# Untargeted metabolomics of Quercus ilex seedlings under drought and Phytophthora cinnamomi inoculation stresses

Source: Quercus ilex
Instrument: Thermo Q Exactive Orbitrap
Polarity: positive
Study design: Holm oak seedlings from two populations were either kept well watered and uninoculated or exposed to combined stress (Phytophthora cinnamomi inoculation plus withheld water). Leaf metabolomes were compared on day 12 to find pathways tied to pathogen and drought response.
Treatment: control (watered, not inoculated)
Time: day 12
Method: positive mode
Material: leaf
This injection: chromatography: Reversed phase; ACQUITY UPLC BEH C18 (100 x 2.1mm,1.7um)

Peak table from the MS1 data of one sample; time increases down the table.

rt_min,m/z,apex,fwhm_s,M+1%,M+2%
6.43,197.1897,5.4e6,3,-,-
6.43,394.2793,5.3e6,3,-,-
6.43,247.0936,5.1e6,3,-,-
6.43,137.1322,4.7e6,9,12,-
6.43,375.2371,4.3e6,3,-,-
6.43,351.2249,4.3e6,3,17,-
6.43,377.2528,3.6e6,3,-,-
6.43,526.2849,3.3e6,4,-,-
6.43,329.2429,2.9e6,3,-,-
6.43,359.2422,2.5e6,3,-,-
6.43,373.2214,2.1e6,4,-,-
6.43,461.2049,1.9e6,3,-,-
6.43,274.1063,1.6e6,4,-,-
6.44,139.1115,7.6e6,4,-,-
6.44,185.1169,4.4e6,3,-,-
6.44,93.0697,4.4e6,4,-,-
6.44,518.8900,4.3e6,3,57,-
6.44,529.8809,4.1e6,4,66,-
6.44,111.0802,3.3e6,4,-,-
6.44,269.0692,3.2e6,3,-,-
6.44,537.1743,1.3e6,3,-,-
6.44,230.1746,1.2e6,3,-,-
6.46,227.1637,7.1e6,4,15,-
6.46,453.3427,4.7e6,4,53,-
6.46,237.1844,3.2e6,4,-,-
6.46,406.2428,2.3e6,3,-,-
6.46,502.2273,2.0e6,3,-,-
6.46,464.3336,2.0e6,3,-,-
6.46,611.1386,1.7e6,4,-,-
6.46,173.1322,1.2e6,7,-,-
6.46,463.1565,1.2e6,7,-,-
6.46,599.1384,1.1e6,3,-,-
6.47,359.1482,6.1e6,3,19,-
6.47,537.1933,6.0e6,4,28,-
6.47,609.2296,5.6e6,3,37,-
6.47,240.1565,4.6e6,3,-,-
6.47,361.1639,3.2e6,3,-,-
6.47,172.1328,3.1e6,3,-,-
6.47,473.2352,2.3e6,4,21,-
6.47,491.1176,1.9e6,3,-,-
6.47,173.1533,1.9e6,3,-,-
6.47,244.1903,1.7e6,3,-,-
6.47,272.2215,1.5e6,4,-,-
6.47,186.1485,1.4e6,3,-,-
6.47,277.1769,1.4e6,4,-,-
6.47,399.1408,1.2e6,5,-,-
6.47,187.1325,1.1e6,6,-,-
6.48,503.2454,8.9e6,5,24,4
6.48,529.2038,7.4e6,4,32,-
6.48,327.1584,3.9e6,4,-,-
6.48,433.2059,3.6e6,10,22,-
6.48,415.1954,3.4e6,6,20,-
6.48,540.2641,3.3e6,3,24,-
6.48,345.1691,3.0e6,4,-,-
6.48,575.2665,2.8e6,5,26,-
6.48,481.2634,2.5e6,5,-,-
6.48,397.1850,2.4e6,11,21,-
6.48,524.2486,2.2e6,4,-,-
6.48,523.2375,2.2e6,3,-,-
6.48,281.0959,1.7e6,3,-,-
6.48,371.1675,1.6e6,6,-,-
6.48,377.1588,1.3e6,5,-,-
6.48,301.1430,1.1e6,3,-,-
6.48,457.2037,1.1e6,8,-,-
6.48,379.1744,1.1e6,6,-,-
6.48,569.1280,1.1e6,3,-,-
6.50,165.0907,7.9e6,4,11,-
6.50,223.0937,7.4e6,6,9,-
6.50,155.1063,3.1e6,4,-,-
6.50,183.1013,2.9e6,4,-,-
6.50,567.2407,2.6e6,4,-,-
6.50,247.1323,2.2e6,4,-,-
6.50,287.1249,2.0e6,4,-,-
6.50,137.0959,1.8e6,5,-,-
6.50,457.2398,1.7e6,4,-,-
6.50,197.1172,1.3e6,5,-,-
6.50,331.1745,1.3e6,5,-,-
6.51,399.2710,9.4e6,7,20,-
6.51,227.1274,6.9e6,3,12,-
6.51,392.2636,4.8e6,3,-,-
6.51,333.1903,2.3e6,7,17,-
6.51,341.2681,2.0e6,5,-,-
6.51,350.2167,2.0e6,6,-,-
6.51,459.1890,1.8e6,3,-,-
6.51,163.1114,1.7e6,7,-,-
6.51,245.1379,1.3e6,3,-,-
6.51,485.1986,1.2e6,11,28,-
6.51,241.1430,1.1e6,6,-,-
6.53,399.1984,2.3e6,3,-,-
6.53,453.1723,2.2e6,6,25,-
6.53,387.2007,1.2e6,4,-,-
6.54,555.2766,8.5e6,3,29,-
6.54,239.2001,6.6e6,3,16,-
6.54,221.1896,4.8e6,3,-,-
6.54,519.2193,3.8e6,3,-,-
6.54,491.1881,3.7e6,4,27,-
6.54,393.1876,3.6e6,7,17,-
6.54,571.2350,3.4e6,3,27,-
6.54,613.2458,3.1e6,3,-,-
6.54,550.3212,2.8e6,3,-,-
